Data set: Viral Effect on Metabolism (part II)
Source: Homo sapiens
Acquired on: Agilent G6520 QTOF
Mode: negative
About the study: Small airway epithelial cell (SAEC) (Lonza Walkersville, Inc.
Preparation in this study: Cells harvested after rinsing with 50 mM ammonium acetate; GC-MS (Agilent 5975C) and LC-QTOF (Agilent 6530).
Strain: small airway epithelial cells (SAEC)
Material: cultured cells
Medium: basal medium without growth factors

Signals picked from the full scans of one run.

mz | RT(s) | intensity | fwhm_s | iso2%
291.102 | 833 | 1.2e3 | 6 | -
364.238 | 834 | 1.2e3 | 36 | -
176.981 | 834 | 9.6e2 | 7 | -
196.994 | 835 | 1.5e3 | 54 | -
497.275 | 835 | 1.1e3 | 29 | -
445.287 | 835 | 9.4e2 | 6 | -
663.357 | 836 | 9.2e2 | 11 | -
254.024 | 836 | 8.5e2 | 18 | -
471.263 | 838 | 1.3e3 | 24 | -
517.283 | 838 | 9.9e2 | 24 | -
195.034 | 838 | 8.5e2 | 9 | -
291.100 | 839 | 1.4e3 | 48 | -
475.300 | 839 | 1.4e3 | 46 | -
262.076 | 839 | 1.1e3 | 42 | -
351.094 | 839 | 9.1e2 | 32 | -
132.996 | 840 | 1.4e3 | 82 | -
608.382 | 840 | 1.1e3 | 158 | -
450.309 | 840 | 1.1e3 | 53 | -
271.020 | 841 | 9.3e2 | 12 | -
261.126 | 842 | 9.2e2 | 81 | -
448.270 | 843 | 1.4e3 | 32 | -
156.948 | 843 | 1.2e3 | 43 | -
365.232 | 844 | 1.7e3 | 21 | -
241.217 | 844 | 1.2e3 | 49 | -
621.353 | 844 | 9.6e2 | 64 | -
311.171 | 844 | 8.7e2 | 11 | -
388.134 | 844 | 8.5e2 | 30 | -
112.986 | 844 | 8.2e2 | 29 | -
583.340 | 845 | 1.1e3 | 5 | -
269.245 | 846 | 8.0e2 | 30 | -
462.284 | 847 | 8.9e2 | 31 | -
215.035 | 847 | 8.6e2 | 88 | -
495.274 | 848 | 8.5e2 | 19 | -
404.234 | 849 | 1.0e3 | 16 | -
176.981 | 849 | 8.1e2 | 16 | -
1041.040 | 850 | 1.8e3 | 4 | -
1034.992 | 850 | 1.5e3 | 8 | -
957.965 | 850 | 1.5e3 | 6 | -
1177.238 | 850 | 1.2e3 | 26 | -
337.233 | 850 | 1.1e3 | 85 | -
281.248 | 850 | 1.1e3 | 167 | -
119.136 | 850 | 8.6e2 | 90 | -
304.169 | 851 | 1.2e3 | 99 | -
409.273 | 851 | 9.3e2 | 11 | -
418.253 | 851 | 9.2e2 | 13 | -
490.299 | 851 | 8.7e2 | 11 | -
489.283 | 852 | 1.9e3 | 41 | -
263.040 | 852 | 1.1e3 | 32 | -
505.272 | 852 | 8.1e2 | 11 | -
515.295 | 853 | 1.4e3 | 48 | -
318.261 | 853 | 9.3e2 | 9 | -
134.973 | 853 | 8.1e2 | 11 | -
255.027 | 854 | 1.3e3 | 43 | -
253.217 | 854 | 1.1e3 | 84 | -
60.994 | 854 | 8.2e2 | 67 | -
583.347 | 855 | 1.3e3 | 20 | -
488.282 | 855 | 1.2e3 | 33 | -
275.103 | 855 | 1.2e3 | 12 | -
516.293 | 855 | 9.2e2 | 19 | -
262.073 | 857 | 9.6e2 | 29 | -
255.022 | 858 | 1.1e3 | 10 | -
180.992 | 859 | 1.3e3 | 96 | -
275.106 | 859 | 1.2e3 | 94 | -
280.983 | 859 | 1.1e3 | 39 | -
706.994 | 859 | 9.0e2 | 109 | -
230.988 | 860 | 1.5e3 | 35 | -
220.063 | 861 | 1.3e3 | 17 | -
490.301 | 861 | 1.0e3 | 14 | -
156.947 | 862 | 1.1e3 | 21 | -
430.250 | 863 | 8.8e2 | 40 | -
431.274 | 863 | 8.7e2 | 22 | -
404.229 | 863 | 7.9e2 | 11 | -
592.328 | 864 | 9.9e2 | 41 | -
489.286 | 865 | 1.7e3 | 14 | -
330.983 | 865 | 1.2e3 | 32 | -
195.033 | 865 | 1.0e3 | 39 | -
624.403 | 865 | 9.4e2 | 59 | -
463.289 | 866 | 1.6e3 | 120 | -
281.250 | 866 | 9.7e2 | 32 | -
409.278 | 866 | 9.0e2 | 41 | -
637.342 | 866 | 8.4e2 | 9 | -
450.307 | 867 | 1.0e3 | 8 | -
263.039 | 867 | 9.8e2 | 15 | -
351.093 | 867 | 9.5e2 | 21 | -
205.053 | 868 | 1.1e3 | 68 | -
540.311 | 868 | 9.5e2 | 68 | -
474.276 | 869 | 1.0e3 | 28 | -
460.307 | 869 | 9.6e2 | 39 | -
475.297 | 871 | 1.3e3 | 61 | -
220.065 | 871 | 1.1e3 | 46 | -
345.089 | 872 | 1.3e3 | 90 | -
489.282 | 873 | 1.7e3 | 25 | -
432.268 | 873 | 1.3e3 | 9 | -
248.049 | 873 | 9.1e2 | 21 | -
583.350 | 874 | 9.6e2 | 7 | -
517.280 | 874 | 9.0e2 | 56 | -
210.918 | 874 | 8.4e2 | 16 | -
341.029 | 874 | 8.2e2 | 40 | -
583.340 | 875 | 1.1e3 | 10 | -
391.251 | 875 | 1.1e3 | 17 | -
472.258 | 875 | 8.3e2 | 12 | -
476.334 | 876 | 2.0e3 | 82 | -
274.054 | 876 | 1.7e3 | 64 | -
432.265 | 876 | 1.5e3 | 178 | -
404.232 | 876 | 9.7e2 | 32 | -
516.303 | 876 | 8.4e2 | 14 | -
450.312 | 877 | 1.0e3 | 5 | -
361.189 | 877 | 9.3e2 | 57 | -
471.263 | 878 | 1.1e3 | 41 | -
248.046 | 878 | 9.9e2 | 12 | -
130.994 | 878 | 8.0e2 | 5 | -
337.236 | 879 | 9.3e2 | 8 | -
423.272 | 879 | 8.7e2 | 21 | -
199.167 | 880 | 8.4e2 | 9 | -
280.981 | 882 | 1.0e3 | 9 | -
592.330 | 882 | 9.0e2 | 66 | -
591.333 | 883 | 1.2e3 | 45 | -
418.250 | 883 | 1.0e3 | 24 | -
488.279 | 883 | 8.8e2 | 27 | -
565.321 | 883 | 8.3e2 | 16 | -
155.947 | 885 | 1.5e3 | 105 | -
291.104 | 885 | 9.7e2 | 8 | -
409.282 | 885 | 8.9e2 | 7 | -
477.324 | 886 | 8.7e2 | 25 | -
129.091 | 886 | 7.9e2 | 35 | -
430.972 | 887 | 1.1e3 | 51 | -
423.272 | 887 | 1.0e3 | 13 | -
339.032 | 888 | 1.3e3 | 95 | -
306.076 | 889 | 1.3e3 | 28 | -
199.170 | 889 | 9.5e2 | 84 | -
174.956 | 890 | 2.0e3 | 55 | -
220.886 | 890 | 8.9e2 | 29 | -
347.209 | 891 | 1.2e3 | 16 | -
318.148 | 891 | 8.8e2 | 60 | -
192.070 | 892 | 9.1e2 | 10 | -
156.947 | 893 | 1.7e3 | 26 | -
196.995 | 893 | 1.3e3 | 50 | -
271.022 | 894 | 9.5e2 | 11 | -
463.293 | 895 | 1.6e3 | 17 | -
196.992 | 895 | 1.4e3 | 8 | -
327.016 | 895 | 1.0e3 | 35 | -
488.960 | 895 | 8.9e2 | 19 | -
409.277 | 895 | 8.6e2 | 71 | -
330.984 | 897 | 1.6e3 | 33 | -
281.247 | 897 | 9.9e2 | 60 | -
488.289 | 897 | 8.2e2 | 15 | -
176.978 | 897 | 8.2e2 | 32 | -
380.972 | 899 | 1.2e3 | 20 | -
438.966 | 899 | 1.1e3 | 13 | -
423.278 | 901 | 1.1e3 | 4 | -
365.232 | 902 | 1.5e3 | 82 | -
497.279 | 902 | 9.7e2 | 12 | -
352.037 | 902 | 8.9e2 | 36 | -
275.105 | 903 | 1.2e3 | 19 | -
513.282 | 903 | 8.4e2 | 35 | -
477.329 | 903 | 7.9e2 | 20 | -
591.336 | 904 | 1.1e3 | 65 | -
312.987 | 904 | 8.9e2 | 31 | -
195.034 | 904 | 8.0e2 | 6 | -
280.983 | 905 | 1.3e3 | 37 | -
418.254 | 905 | 1.1e3 | 25 | -
248.053 | 905 | 7.9e2 | 6 | -
274.053 | 906 | 1.8e3 | 48 | -
448.271 | 906 | 1.4e3 | 97 | -
339.034 | 906 | 1.2e3 | 6 | -
241.219 | 907 | 1.0e3 | 15 | -
192.069 | 907 | 9.0e2 | 126 | -
472.251 | 907 | 8.3e2 | 9 | -
609.353 | 908 | 1.4e3 | 62 | -
132.996 | 908 | 1.2e3 | 21 | -
406.246 | 908 | 8.8e2 | 112 | -
463.289 | 909 | 1.3e3 | 8 | -
471.270 | 909 | 8.5e2 | 9 | -
173.957 | 910 | 2.1e3 | 102 | -
489.279 | 910 | 1.6e3 | 10 | -
327.015 | 910 | 1.0e3 | 10 | -
432.259 | 911 | 1.3e3 | 9 | -
276.222 | 911 | 8.9e2 | 85 | -
292.891 | 912 | 1.3e3 | 30 | -
208.935 | 912 | 1.1e3 | 36 | -
624.405 | 912 | 1.0e3 | 37 | -
156.948 | 913 | 1.4e3 | 23 | -
471.264 | 913 | 9.0e2 | 4 | -
297.199 | 913 | 8.7e2 | 13 | -
497.274 | 914 | 9.4e2 | 15 | -
194.935 | 915 | 1.5e3 | 9 | -
337.232 | 915 | 1.1e3 | 11 | -
261.128 | 915 | 9.8e2 | 22 | -
460.304 | 915 | 9.2e2 | 14 | -
419.260 | 915 | 8.4e2 | 6 | -
957.971 | 915 | 8.0e2 | 71 | -
489.288 | 916 | 1.2e3 | 13 | -
780.028 | 916 | 1.1e3 | 151 | -
255.028 | 916 | 9.1e2 | 16 | -
230.989 | 917 | 1.5e3 | 26 | -
180.992 | 918 | 1.2e3 | 93 | -
199.170 | 918 | 1.0e3 | 49 | -
404.232 | 918 | 9.8e2 | 17 | -
336.897 | 918 | 9.8e2 | 25 | -
488.283 | 918 | 9.0e2 | 13 | -
418.249 | 918 | 8.5e2 | 24 | -
209.068 | 920 | 1.4e3 | 45 | -
195.034 | 920 | 8.1e2 | 10 | -
291.095 | 921 | 1.3e3 | 14 | -
132.998 | 921 | 1.1e3 | 14 | -
352.029 | 921 | 1.0e3 | 17 | -
419.265 | 921 | 9.0e2 | 8 | -
608.374 | 921 | 8.6e2 | 11 | -
399.100 | 922 | 1.7e3 | 9 | -
476.330 | 922 | 1.6e3 | 6 | -
227.201 | 922 | 1.4e3 | 137 | -
366.982 | 922 | 1.4e3 | 7 | -
339.031 | 922 | 1.3e3 | 22 | -
463.294 | 922 | 1.3e3 | 38 | -
391.248 | 922 | 1.2e3 | 30 | -
345.088 | 922 | 9.6e2 | 15 | -
233.922 | 922 | 7.9e2 | 21 | -
241.216 | 923 | 1.1e3 | 103 | -
364.235 | 923 | 1.0e3 | 14 | -
366.986 | 923 | 1.0e3 | 13 | -
234.928 | 923 | 8.4e2 | 8 | -
176.926 | 923 | 8.4e2 | 4 | -
209.071 | 924 | 1.1e3 | 10 | -
565.330 | 924 | 8.7e2 | 7 | -
194.938 | 925 | 1.8e3 | 103 | -
288.972 | 925 | 9.4e2 | 7 | -
445.290 | 925 | 8.2e2 | 13 | -
272.150 | 926 | 1.6e3 | 11 | -
234.922 | 926 | 8.8e2 | 12 | -
352.035 | 926 | 7.9e2 | 9 | -
292.890 | 927 | 1.1e3 | 20 | -
280.984 | 928 | 1.1e3 | 20 | -
211.060 | 928 | 1.0e3 | 12 | -
286.910 | 928 | 8.2e2 | 14 | -
230.989 | 929 | 1.3e3 | 19 | -
325.170 | 929 | 1.3e3 | 8 | -
253.217 | 929 | 9.3e2 | 29 | -
345.004 | 929 | 9.0e2 | 12 | -
111.009 | 930 | 1.6e3 | 8 | -
209.069 | 930 | 1.2e3 | 58 | -
261.129 | 930 | 1.1e3 | 12 | -
211.056 | 930 | 8.2e2 | 8 | -
161.045 | 930 | 8.2e2 | 8 | -
167.025 | 930 | 7.9e2 | 7 | -
145.049 | 930 | 7.9e2 | 12 | -
173.077 | 931 | 1.5e3 | 12 | -
263.041 | 931 | 8.8e2 | 12 | -
477.331 | 931 | 8.3e2 | 20 | -
194.943 | 932 | 1.5e3 | 14 | -
280.980 | 932 | 1.0e3 | 7 | -
392.238 | 932 | 8.8e2 | 24 | -
462.288 | 932 | 8.5e2 | 18 | -
489.288 | 933 | 1.0e3 | 7 | -
147.030 | 933 | 9.6e2 | 21 | -
417.275 | 933 | 9.3e2 | 13 | -
253.069 | 933 | 9.0e2 | 10 | -
365.227 | 934 | 1.4e3 | 8 | -
475.300 | 934 | 1.1e3 | 26 | -
696.109 | 934 | 1.1e3 | 9 | -
404.231 | 934 | 9.2e2 | 18 | -
432.262 | 935 | 1.2e3 | 12 | -
592.324 | 935 | 8.5e2 | 11 | -
152.044 | 937 | 8.9e2 | 17 | -
663.088 | 937 | 8.4e2 | 13 | -
273.018 | 938 | 1.2e3 | 5 | -
210.916 | 938 | 9.8e2 | 8 | -
594.059 | 939 | 1.8e3 | 13 | -
624.409 | 939 | 8.5e2 | 11 | -
176.979 | 940 | 1.7e3 | 9 | -
99.008 | 940 | 1.4e3 | 14 | -
812.144 | 940 | 1.3e3 | 13 | -
391.251 | 940 | 1.0e3 | 33 | -
159.011 | 941 | 1.4e3 | 11 | -
273.023 | 941 | 1.4e3 | 5 | -
287.053 | 942 | 1.5e3 | 12 | -
540.052 | 943 | 1.5e3 | 22 | -
308.993 | 943 | 1.4e3 | 7 | -
337.235 | 943 | 1.0e3 | 64 | -
607.055 | 944 | 1.4e3 | 10 | -
72.994 | 944 | 1.1e3 | 13 | -
194.939 | 944 | 1.1e3 | 17 | -
718.120 | 945 | 1.7e3 | 7 | -
256.022 | 945 | 1.1e3 | 13 | -
724.057 | 945 | 9.9e2 | 12 | -
363.033 | 946 | 2.1e3 | 6 | -
734.111 | 946 | 1.3e3 | 11 | -
237.992 | 946 | 9.6e2 | 23 | -
179.020 | 947 | 1.8e3 | 10 | -
232.982 | 947 | 1.6e3 | 9 | -
611.089 | 947 | 8.7e2 | 12 | -
367.087 | 949 | 1.9e3 | 12 | -
353.071 | 949 | 1.7e3 | 22 | -
496.986 | 949 | 9.6e2 | 6 | -
163.026 | 949 | 9.0e2 | 22 | -
253.020 | 949 | 8.6e2 | 18 | -
423.274 | 949 | 8.0e2 | 19 | -
313.971 | 950 | 1.1e3 | 19 | -
285.041 | 950 | 1.0e3 | 8 | -
448.267 | 950 | 9.1e2 | 11 | -
111.010 | 951 | 1.6e3 | 7 | -
684.110 | 951 | 1.2e3 | 12 | -
332.984 | 951 | 1.1e3 | 11 | -
429.015 | 951 | 1.1e3 | 11 | -
517.043 | 951 | 8.9e2 | 9 | -
165.138 | 951 | 8.5e2 | 7 | -
1058.135 | 951 | 8.4e2 | 8 | -
403.028 | 951 | 8.3e2 | 6 | -
844.086 | 952 | 1.8e3 | 13 | 21
192.992 | 952 | 1.1e3 | 6 | -
788.160 | 952 | 1.1e3 | 10 | -
1052.124 | 952 | 1.0e3 | 10 | -
267.035 | 953 | 1.2e3 | 17 | -
346.054 | 953 | 1.2e3 | 16 | -
463.300 | 953 | 9.7e2 | 8 | -
429.021 | 953 | 9.1e2 | 8 | -
103.003 | 953 | 8.6e2 | 20 | -
462.944 | 953 | 8.5e2 | 12 | -
247.054 | 954 | 1.5e3 | 9 | -
423.072 | 954 | 1.1e3 | 9 | -
1072.178 | 954 | 1.0e3 | 10 | -
330.982 | 954 | 9.9e2 | 9 | -
193.982 | 954 | 8.6e2 | 12 | -
736.082 | 955 | 1.8e3 | 13 | -
1088.145 | 955 | 1.7e3 | 11 | -
267.039 | 955 | 1.6e3 | 12 | -
280.998 | 955 | 1.5e3 | 18 | -
223.037 | 955 | 1.4e3 | 6 | -
792.133 | 955 | 1.2e3 | 15 | -
348.556 | 955 | 1.2e3 | 13 | -
1112.142 | 955 | 1.0e3 | 8 | -
1104.114 | 955 | 1.0e3 | 6 | -
262.992 | 955 | 1.0e3 | 18 | -
682.126 | 956 | 2.0e3 | 15 | -
1044.177 | 956 | 2.0e3 | 10 | 19
264.040 | 956 | 1.8e3 | 14 | -
374.996 | 956 | 1.1e3 | 15 | -
1104.130 | 956 | 1.1e3 | 7 | -
888.128 | 956 | 1.1e3 | 10 | -
437.083 | 956 | 1.0e3 | 13 | -
344.982 | 956 | 9.4e2 | 16 | -
563.022 | 956 | 8.6e2 | 11 | -
121.129 | 957 | 1.3e3 | 11 | -
593.027 | 957 | 1.1e3 | 12 | -
572.059 | 957 | 9.9e2 | 9 | -
609.018 | 957 | 9.9e2 | 11 | -
1153.213 | 957 | 9.7e2 | 7 | -
212.954 | 957 | 8.0e2 | 14 | -
168.990 | 958 | 2.0e3 | 19 | -
556.051 | 958 | 2.0e3 | 14 | -
680.107 | 958 | 1.8e3 | 22 | -
300.971 | 958 | 1.5e3 | 8 | -
547.054 | 958 | 1.4e3 | 10 | -
250.994 | 958 | 1.1e3 | 11 | -
888.117 | 958 | 9.5e2 | 11 | -
414.978 | 959 | 1.8e3 | 14 | -
444.984 | 959 | 1.2e3 | 7 | -
427.072 | 959 | 1.0e3 | 6 | -
292.087 | 959 | 7.9e2 | 12 | -
658.100 | 960 | 1.7e3 | 9 | -
390.041 | 960 | 1.7e3 | 12 | -
252.915 | 960 | 1.7e3 | 6 | -
394.955 | 960 | 1.7e3 | 6 | -
601.053 | 960 | 1.5e3 | 12 | -
639.006 | 960 | 1.2e3 | 7 | -
424.958 | 960 | 9.7e2 | 10 | -
176.933 | 960 | 9.2e2 | 18 | -
422.965 | 960 | 9.0e2 | 8 | -
134.916 | 961 | 2.0e3 | 11 | -
395.023 | 961 | 1.9e3 | 9 | -
587.091 | 961 | 1.7e3 | 9 | -
466.029 | 961 | 1.7e3 | 10 | -
242.007 | 961 | 1.6e3 | 15 | -
502.036 | 961 | 9.0e2 | 13 | -
669.010 | 961 | 9.0e2 | 10 | -
284.268 | 962 | 1.5e3 | 40 | -
380.974 | 962 | 8.3e2 | 10 | -
366.927 | 963 | 2.0e3 | 9 | -
287.953 | 963 | 1.9e3 | 10 | -
800.143 | 963 | 1.5e3 | 13 | -
337.233 | 963 | 9.1e2 | 15 | -
238.009 | 963 | 8.2e2 | 8 | -
220.982 | 964 | 1.7e3 | 20 | -
453.080 | 964 | 1.5e3 | 15 | -
290.965 | 964 | 1.5e3 | 9 | -
405.030 | 964 | 1.4e3 | 8 | -
419.047 | 964 | 1.3e3 | 8 | -
253.217 | 964 | 1.2e3 | 40 | -
348.915 | 964 | 1.0e3 | 4 | -
88.989 | 964 | 1.0e3 | 8 | -
216.910 | 964 | 9.6e2 | 10 | -
406.025 | 964 | 9.4e2 | 9 | -
330.988 | 964 | 9.1e2 | 13 | -
211.996 | 965 | 8.6e2 | 6 | -
686.097 | 966 | 1.3e3 | 11 | -
256.037 | 966 | 8.5e2 | 7 | -
253.019 | 967 | 1.1e3 | 11 | -
276.219 | 967 | 8.2e2 | 12 | -
228.027 | 968 | 1.2e3 | 15 | -
463.292 | 968 | 1.2e3 | 12 | -
423.274 | 968 | 8.8e2 | 12 | -
